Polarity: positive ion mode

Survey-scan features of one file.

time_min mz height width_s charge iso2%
7.35 144.984 5.8e0 4 - -
7.36 117.959 9.1e0 4 - -
7.37 128.956 5.5e1 5 - -
7.37 112.961 6.1e0 3 - -
7.39 113.962 4.7e1 7 - -
7.39 115.960 9.1e0 5 - -
7.39 187.985 8.1e0 6 - -
7.41 141.960 5.3e1 6 - -
7.41 154.967 1.2e1 3 - -
7.43 201.011 1.9e1 4 - -
7.43 199.984 1.6e1 4 - -
7.47 112.515 1.2e1 5 - -
7.47 112.536 8.1e0 3 - -
7.47 147.064 4.1e0 4 - -
7.47 143.968 1.7e1 4 - -
7.48 141.965 6.2e1 5 - -
7.48 129.041 9.1e0 6 - -
7.49 157.032 7.7e0 6 - -
7.50 102.030 1.1e1 5 - -
7.53 110.017 4.1e1 3 - -
7.53 111.979 1.9e1 5 - -
7.53 211.141 1.7e1 4 - -
7.54 125.983 5.1e0 5 - -
7.55 117.966 7.1e0 7 - -
7.55 125.973 4.1e0 5 - -
7.56 113.969 4.3e1 5 - -
7.56 143.956 1.5e1 3 - -
7.57 141.960 5.8e1 11 - -
7.57 184.985 3.6e1 3 1 -
7.58 124.968 5.0e0 5 - -
7.61 114.965 1.3e1 3 - -
7.62 257.222 1.3e1 4 - -
7.63 153.993 1.1e1 4 - -
7.64 141.965 7.8e1 6 - -
7.64 112.018 7.3e1 18 - -
7.64 139.029 2.5e1 6 - -
7.65 128.954 4.7e1 8 - -
7.65 110.021 4.5e1 7 - -
7.65 184.987 3.8e1 9 - -
7.65 129.037 1.0e1 4 - -
7.66 171.997 3.4e1 11 - -
7.66 187.970 7.1e0 3 - -
7.71 227.119 1.2e1 5 - -
7.71 113.011 1.0e1 5 - -
7.71 129.039 6.1e0 3 - -
7.75 111.532 1.5e1 6 - -
7.75 102.098 8.1e0 5 - -
7.76 169.979 2.4e1 4 - -
7.76 139.983 1.2e1 8 - -
7.77 110.021 4.6e1 7 - -
7.77 156.969 3.2e1 2 - -
7.77 100.507 1.8e1 12 - -
7.77 145.927 1.3e1 4 - -
7.77 833.718 3.0e0 4 - -
7.79 110.521 1.1e1 5 - -
7.81 158.002 3.3e1 5 - -
7.81 111.521 1.5e1 3 - -
7.81 115.971 1.3e1 4 - -
7.81 126.952 4.1e0 7 - -
7.83 221.044 5.1e0 4 - -
7.84 114.973 6.1e0 6 - -
7.85 128.958 5.8e1 6 - -
7.85 101.046 1.1e1 4 - -
7.86 172.002 3.0e1 4 - -
7.87 102.010 9.5e0 5 - -
7.88 119.065 7.1e0 3 - -
7.89 149.962 2.8e1 6 - -
7.89 112.513 1.3e1 4 - -
7.89 101.073 8.8e0 4 - -
7.93 140.001 9.1e0 5 - -
7.94 301.258 5.6e1 8 - -
7.95 531.293 2.3e1 2 - -
7.97 547.263 1.4e1 6 - -
7.98 110.017 5.3e1 5 - -
7.99 109.014 5.1e0 4 - -
8.00 129.997 1.0e1 5 - -
8.01 154.989 2.6e1 4 - -
8.02 201.005 1.3e1 4 - -
8.02 160.961 1.1e1 10 - -
8.02 115.964 8.9e0 3 - -
8.02 143.039 6.1e0 4 - -
8.03 140.960 9.1e0 4 - -
8.05 102.026 1.3e1 7 - -
8.05 102.089 5.1e0 4 - -
8.06 158.000 3.4e1 6 - -
8.06 143.958 2.3e1 10 - -
8.06 303.880 1.6e1 5 - -
8.06 112.515 1.3e1 11 - -
8.07 101.043 8.3e0 5 - -
8.08 111.520 2.3e1 5 - -
8.08 144.983 7.1e0 6 - -
8.08 124.963 6.1e0 4 - -
8.11 139.019 1.6e1 5 - -
8.11 115.966 1.5e1 4 - -
8.13 100.508 2.8e1 6 - -
8.13 158.013 2.0e1 4 - -
8.16 102.010 8.5e0 3 - -
8.16 140.002 8.0e0 5 - -
8.16 110.516 7.1e0 5 - -
8.18 112.519 1.5e1 3 - -
8.19 128.958 4.8e1 5 - -
8.19 130.004 1.3e1 3 - -
8.19 176.992 7.1e0 3 - -
8.19 245.903 3.0e0 4 - -
8.19 115.969 1.5e1 4 - -
8.19 124.961 8.1e0 7 - -
8.20 139.014 1.2e1 4 - -
8.21 111.982 1.6e1 3 - -
8.22 110.020 5.6e1 46 - -
8.23 111.517 2.6e1 5 - -
8.24 113.966 4.7e1 15 - -
8.24 109.526 7.1e0 4 - -
8.25 199.999 1.5e1 3 - -
8.26 201.020 1.3e1 6 - -
8.26 129.046 7.1e0 3 - -
8.27 113.019 1.7e1 5 - -
8.27 195.996 5.1e0 5 - -
8.28 141.963 6.2e1 3 - -
8.28 171.999 3.2e1 3 - -
8.28 115.966 9.9e0 3 - -
8.29 172.984 2.3e1 4 - -
8.29 139.986 2.0e1 8 - -
8.29 126.972 9.1e0 5 - -
8.30 112.018 8.5e1 50 - -
8.30 145.947 1.7e1 5 - -
8.31 100.507 1.5e1 6 - -
8.31 115.973 1.2e1 4 - -
8.31 125.979 7.1e0 3 - -
8.33 101.070 1.7e1 3 - -
8.34 158.005 2.8e1 4 - -
8.34 114.015 5.1e0 8 - -
8.35 112.968 1.0e1 3 - -
8.35 131.961 5.1e0 2 - -
8.36 141.966 6.4e1 5 - -
8.36 113.017 1.7e1 8 - -
8.36 114.972 1.3e1 7 - -
8.36 129.054 6.9e0 5 - -
8.37 241.889 3.6e1 7 - -
8.37 172.979 1.6e1 5 - -
8.38 112.525 1.3e1 3 - -
8.38 100.020 7.1e0 8 - -
8.39 242.876 4.1e0 5 - -
8.41 236.945 1.7e1 5 - -
8.43 115.968 9.2e0 6 - -
8.43 186.001 8.1e0 3 - -
8.43 195.994 7.3e0 5 - -
8.44 113.964 4.1e1 6 - -
8.45 101.509 5.2e0 3 - -
8.46 139.028 1.3e1 4 - -
8.46 171.999 2.9e1 4 - -
8.49 141.964 6.9e1 6 - -
8.49 158.009 3.1e1 5 - -
8.50 113.967 4.9e1 4 - -
8.50 102.031 1.2e1 7 - -
8.51 143.967 2.2e1 9 - -
8.51 145.948 1.4e1 5 - -
8.52 100.506 2.5e1 4 - -
8.53 141.959 6.2e1 6 - -
8.53 139.020 1.1e1 3 - -
8.54 154.998 2.4e1 4 - -
8.54 126.004 3.0e0 6 - -
8.55 408.797 5.1e0 5 - -
8.56 142.964 9.1e0 5 - -
8.56 143.038 7.1e0 4 - -
8.56 114.018 4.5e0 4 - -
8.57 131.967 5.1e0 3 - -
8.57 299.894 3.0e0 9 - -
8.60 111.521 2.8e1 4 - -
8.60 112.517 1.3e1 4 - -
8.60 111.960 8.1e0 4 - -
8.62 102.027 1.3e1 4 - -
8.62 166.961 5.9e0 5 - -
8.62 282.908 9.1e0 5 - -
8.64 111.517 2.0e1 3 - -
8.64 147.974 1.2e1 4 - -
8.65 176.976 1.1e1 6 - -
8.66 184.988 4.4e1 5 - -
8.66 241.895 3.2e1 5 - -
8.67 171.990 3.0e1 3 - -
8.68 182.985 3.5e1 6 - -
8.68 100.013 9.0e0 4 - -
8.69 257.927 4.1e0 4 - -
8.70 113.968 4.9e1 38 - -
8.71 101.069 1.0e1 6 - -
8.72 111.522 2.4e1 10 - -
8.73 184.981 4.2e1 6 - -
8.74 153.947 6.6e0 6 - -
8.75 172.987 2.0e1 4 - -
8.78 115.964 1.0e1 6 - -
8.79 141.964 7.6e1 9 - -
8.79 184.988 4.9e1 4 - -
8.79 153.984 1.4e1 6 - -
8.79 113.012 1.8e1 8 - -
8.80 159.971 2.3e1 5 - -
8.81 110.021 6.3e1 17 - -
8.82 149.973 1.0e1 5 - -
8.83 156.985 2.5e1 5 - -
8.83 100.015 7.8e0 4 - -
8.84 183.064 3.0e0 3 - -
8.84 147.970 1.3e1 3 - -
